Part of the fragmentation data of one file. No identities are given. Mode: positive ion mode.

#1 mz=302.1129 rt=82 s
55.9351 5
61.0114 8
62.0192 95
71.9300 11
90.9480 6
151.9590 12
161.9432 9
179.9538 17
223.9437 100
241.9541 21

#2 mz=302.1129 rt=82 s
61.0113 6
62.0192 85
71.9299 10
90.9480 6
151.9589 11
161.9434 9
179.9538 18
223.9436 100
241.9541 22
263.1056 6

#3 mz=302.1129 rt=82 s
55.9352 6
61.0114 6
62.0192 77
71.9299 9
90.9481 6
151.9589 9
161.9432 8
179.9538 14
223.9436 100
241.9541 22

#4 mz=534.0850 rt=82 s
534.0850 100

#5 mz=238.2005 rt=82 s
59.0496 52
92.0276 32
192.9620 100
193.9690 46

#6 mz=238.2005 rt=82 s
92.0275 42
192.9618 100
193.9696 39

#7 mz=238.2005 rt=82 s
92.0258 28
192.9613 100
193.9689 52

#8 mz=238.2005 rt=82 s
192.9619 100
193.9692 52

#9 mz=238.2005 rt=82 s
192.9621 100

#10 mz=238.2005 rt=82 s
192.9617 100
193.9692 51

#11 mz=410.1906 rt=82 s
86.0967 72
201.1219 100
229.1178 50

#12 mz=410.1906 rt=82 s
86.0966 55
201.1228 100
229.1170 64

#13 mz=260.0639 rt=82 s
232.0688 6
260.0639 100

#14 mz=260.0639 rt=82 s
79.0217 4
91.0546 100
92.0283 4
92.0578 5
98.9755 5
161.0124 3
201.0069 6
219.0175 6
221.0570 4
249.0280 17

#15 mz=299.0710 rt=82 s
232.0688 6
260.0639 100
261.0640 6
262.0605 2
299.0710 93

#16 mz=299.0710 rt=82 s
91.0546 100
92.0579 6
201.0069 4
219.0178 5
221.0571 17
230.0624 8
249.0283 16
260.0640 8
267.0395 5
291.0386 24

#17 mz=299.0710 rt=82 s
91.0546 100
92.0579 6
201.0069 5
219.0172 5
221.0568 17
230.0625 6
249.0281 17
260.0641 7
267.0388 5
291.0385 25

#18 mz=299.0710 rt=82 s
61.0114 6
79.0217 7
91.0546 100
92.0578 7
219.0184 6
221.0565 17
230.0624 7
249.0282 11
260.0632 8
291.0382 26

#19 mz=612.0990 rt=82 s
260.0639 34
299.0710 32
338.0779 5
364.1964 7
420.1862 100
421.1896 20
422.1330 7
461.1396 5
487.1120 5
612.0994 11

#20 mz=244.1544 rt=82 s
244.1543 100

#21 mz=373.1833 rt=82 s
373.1833 100

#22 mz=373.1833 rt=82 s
92.0299 5
313.8844 6
373.1833 100

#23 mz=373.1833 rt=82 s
92.0267 26
225.8853 21
373.1831 100

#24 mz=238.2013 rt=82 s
59.0498 52
79.0217 56
192.9621 100

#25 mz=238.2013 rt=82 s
59.0498 41
79.0217 62
192.9625 100
193.9706 41

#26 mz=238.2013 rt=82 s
92.0296 36
192.9622 100

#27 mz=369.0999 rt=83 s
291.0861 15
292.0894 2
295.1803 86
296.1836 18
297.1954 100
298.1987 21
299.2021 2

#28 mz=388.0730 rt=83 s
291.0861 17
292.0894 3
295.1803 100
296.1836 21

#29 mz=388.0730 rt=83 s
79.0216 11
123.0439 11
139.0389 100
227.0223 9
310.0590 17
319.0647 25
328.0698 10
347.0437 18
349.0664 10
365.0543 7

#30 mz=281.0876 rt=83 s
281.0876 100

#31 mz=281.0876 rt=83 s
79.0217 100
92.0257 41

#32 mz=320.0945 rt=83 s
281.0876 42
320.0945 100

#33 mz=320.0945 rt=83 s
79.0219 34
84.9602 69
98.9757 20
162.9737 43
177.0066 16
180.9842 100
181.9871 51
198.9954 17
241.9899 42
281.0869 59

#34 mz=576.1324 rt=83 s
191.9534 100
209.9643 45
293.9857 59
311.9951 70
498.1163 93

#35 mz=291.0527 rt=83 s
291.0527 100

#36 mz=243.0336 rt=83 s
243.0336 100

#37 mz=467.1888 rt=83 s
467.1877 100

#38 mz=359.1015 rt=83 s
320.0945 70
321.0934 13
359.1015 100

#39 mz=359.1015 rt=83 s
79.0217 100
92.0287 12
281.0876 81
359.1016 17

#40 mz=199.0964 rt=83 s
171.1014 10
199.0964 100

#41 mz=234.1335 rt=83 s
217.1069 44
234.1335 100

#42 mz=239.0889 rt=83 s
181.0858 14
239.0889 100

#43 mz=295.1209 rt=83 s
171.1014 10
199.0964 100
200.0995 11
206.0445 28
217.1069 43
245.0515 90
246.0494 13
262.1650 17
295.1208 89

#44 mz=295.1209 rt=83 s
79.0217 100
135.0804 26
181.0858 7
199.0965 30

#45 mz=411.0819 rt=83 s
159.0330 4
211.0640 9
229.0745 15
247.0853 9
255.0538 36
273.0646 100
291.0749 74
315.0579 6
333.0677 99
351.0786 48

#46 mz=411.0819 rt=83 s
92.0265 10
211.0645 12
229.0748 11
247.0855 9
255.0536 29
273.0645 94
291.0748 70
333.0678 100
351.0794 36

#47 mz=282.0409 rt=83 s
243.0336 36
252.0388 25
263.5468 23
282.0409 100

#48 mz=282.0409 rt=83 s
79.0216 100
139.0389 69
146.0143 15
167.0105 7
176.0156 25
180.9840 15
197.0119 8
213.0320 12
227.0225 17
243.0346 7

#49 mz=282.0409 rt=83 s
79.0216 100
84.9600 8
139.0389 71
146.0141 14
162.9735 8
176.0157 31
180.9840 22
213.0322 13
222.0378 7
227.0224 17

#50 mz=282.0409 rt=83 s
79.0216 100
84.9600 8
139.0389 69
146.0141 13
162.9735 8
167.0105 9
176.0157 29
180.9839 21
213.0321 13
227.0224 14

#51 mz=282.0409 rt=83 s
79.0216 100
84.9600 10
139.0389 69
146.0143 14
162.9735 8
167.0104 9
176.0157 28
180.9840 25
213.0318 11
227.0224 16

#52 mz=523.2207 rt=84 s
79.0217 100
265.1444 17
283.1548 36

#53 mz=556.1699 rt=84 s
79.0217 100
92.0282 24

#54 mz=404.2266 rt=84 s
259.9573 45
404.2266 100

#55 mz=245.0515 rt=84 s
199.0964 100
200.0995 11
206.0445 28
217.1069 43
245.0515 90

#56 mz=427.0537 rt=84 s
199.0964 39
217.1069 17
245.0515 35
295.1209 35
374.0947 16
390.0668 11
411.0819 100
412.0852 18
413.0777 11
427.0538 61

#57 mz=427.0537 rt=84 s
61.0113 26
150.9512 84
168.9616 56
208.9930 10
216.9979 9
237.0238 22
260.9875 10
262.9678 9
331.0294 52
349.0406 100

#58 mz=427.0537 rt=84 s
79.0216 44
150.9512 74
168.9618 59
223.0639 54
237.0247 50
265.0745 54
283.0858 70
331.0298 50
349.0394 100
367.1068 62

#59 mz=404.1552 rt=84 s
404.1552 100
404.2277 52

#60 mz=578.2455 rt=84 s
578.2455 100
